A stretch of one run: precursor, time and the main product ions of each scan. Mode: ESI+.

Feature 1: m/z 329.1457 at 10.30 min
mz,intensity
80.949,30
87.978,27
90.977,88
95.049,29
99.083,33
113.056,34
137.063,34
139.037,41
149.059,100
156.992,26
158.967,22
161.028,49
162.944,27
163.104,44
165.113,40
175.032,31
189.058,34
195.978,40
213.978,29
227.093,27
271.156,23
283.125,33
283.145,33
286.124,37
302.137,40
304.140,22
305.821,38
327.115,36
327.165,25
327.375,34

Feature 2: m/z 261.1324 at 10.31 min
mz,intensity
90.977,7
126.029,25
148.014,15
158.960,25
161.069,6
173.058,6
176.118,8
195.967,7
203.087,10
204.112,7
219.973,7
220.148,7
245.074,8
261.131,100

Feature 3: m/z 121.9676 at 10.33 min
mz,intensity
79.054,6
81.894,3
94.068,4
98.949,6
121.966,100

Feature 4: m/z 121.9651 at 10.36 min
mz,intensity
80.938,3
121.965,100

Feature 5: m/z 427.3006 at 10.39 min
mz,intensity
90.977,7
101.078,13
105.006,7
135.038,8
146.019,5
158.966,5
167.197,6
175.955,6
184.977,5
192.972,6
193.081,11
215.999,7
226.952,53
241.157,7
258.141,23
267.091,9
276.085,7
279.078,8
279.128,6
291.133,7
294.934,6
295.133,7
313.934,5
365.190,7
381.942,5
383.186,5
425.147,5
425.215,16
425.294,15
427.297,100

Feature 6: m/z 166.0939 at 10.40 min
mz,intensity
81.042,3
82.040,3
83.064,3
84.043,2
110.060,3
113.979,4
124.086,100
124.114,2
125.075,9
132.070,2
148.086,5
149.068,2
150.099,2
151.009,2

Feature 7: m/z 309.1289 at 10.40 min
mz,intensity
109.025,7
119.059,5
133.078,5
170.027,7
172.111,4
172.982,5
175.021,8
195.965,12
202.969,5
206.842,8
227.122,5
227.156,5
229.004,6
237.108,5
242.887,5
253.139,6
263.985,6
266.161,5
268.205,5
270.275,5
307.064,6
307.151,22
307.239,11
309.132,100

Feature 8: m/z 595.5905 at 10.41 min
mz,intensity
100.110,8
101.073,7
177.112,9
195.970,24
217.952,8
219.062,8
223.124,8
226.945,18
233.123,8
235.960,26
260.953,8
263.959,10
282.271,12
284.115,8
295.253,8
300.956,13
331.946,51
365.177,9
368.951,38
386.961,23
399.916,12
399.947,16
405.181,8
417.230,7
426.922,8
456.852,8
457.199,7
490.002,13
504.927,100
505.934,7
525.195,8
537.525,7
559.830,7
574.558,7
593.245,9
593.375,12

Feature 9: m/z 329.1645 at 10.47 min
mz,intensity
90.976,100
98.984,23
105.006,28
105.030,24
113.057,27
125.022,30
132.002,18
132.020,32
137.060,53
149.057,18
150.993,29
151.076,30
158.963,20
162.103,24
165.054,24
181.046,26
183.061,18
185.076,21
190.894,26
197.079,22
205.042,23
207.120,18
211.049,20
213.973,27
230.104,30
239.084,31
255.128,19
258.995,20
259.133,23
277.184,31
280.945,35
283.155,91
310.303,24
313.098,20
327.191,36
327.245,24

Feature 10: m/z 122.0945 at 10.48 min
mz,intensity
103.956,5
122.097,100

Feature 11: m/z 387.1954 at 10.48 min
mz,intensity
87.977,9
105.012,4
123.120,4
126.025,3
132.985,3
135.114,4
147.024,5
168.071,3
169.013,4
169.033,17
176.001,4
176.082,4
191.019,9
195.970,4
228.097,4
241.977,6
255.113,8
256.996,4
258.999,5
281.077,3
297.124,4
304.978,3
317.004,3
317.129,4
317.201,5
319.992,4
327.231,4
329.140,5
341.197,14
341.893,4
342.196,4
382.236,5
385.010,4
385.182,6
385.251,26
387.196,100

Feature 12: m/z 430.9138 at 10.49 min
mz,intensity
90.973,22
123.079,3
148.016,3
158.963,22
161.021,4
162.997,4
163.108,6
176.972,4
190.018,4
196.030,3
201.128,4
226.840,3
226.920,9
226.952,100
227.954,7
229.078,6
230.986,7
233.028,3
235.966,5
255.117,5
294.932,9
295.134,4
296.979,4
297.169,4
301.213,3
361.266,5
362.128,4
362.910,3
364.997,5
365.135,11
373.223,4
385.287,5
404.038,5
428.303,20
429.138,3
429.276,32

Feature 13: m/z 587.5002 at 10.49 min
mz,intensity
81.017,11
132.097,9
135.002,10
170.028,19
172.110,17
195.972,11
197.978,11
220.950,13
226.964,18
230.141,14
235.959,22
269.220,10
271.094,11
277.107,11
277.941,14
282.294,13
283.131,11
283.286,12
316.116,10
331.957,13
339.173,12
369.999,16
375.251,11
377.043,10
388.863,12
430.911,15
447.798,10
451.176,11
494.900,11
541.971,11
584.121,10
584.387,21
585.201,10
585.279,11
585.432,18
587.508,100

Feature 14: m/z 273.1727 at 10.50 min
mz,intensity
80.051,57
147.011,28
148.089,73
165.012,34
174.062,36
177.138,40
188.042,33
190.099,36
197.078,25
227.024,36
229.132,37
230.139,84
231.120,37
231.147,100
232.139,27
257.115,48
270.306,46
270.326,55

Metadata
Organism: Homo sapiens
Instrument: impact
Time: day 12
Method: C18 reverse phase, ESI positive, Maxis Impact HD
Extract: ethanol-water (9:1)
Material: feces
Clinical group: healthy
Dataset: Malawi Legume Study
Accession: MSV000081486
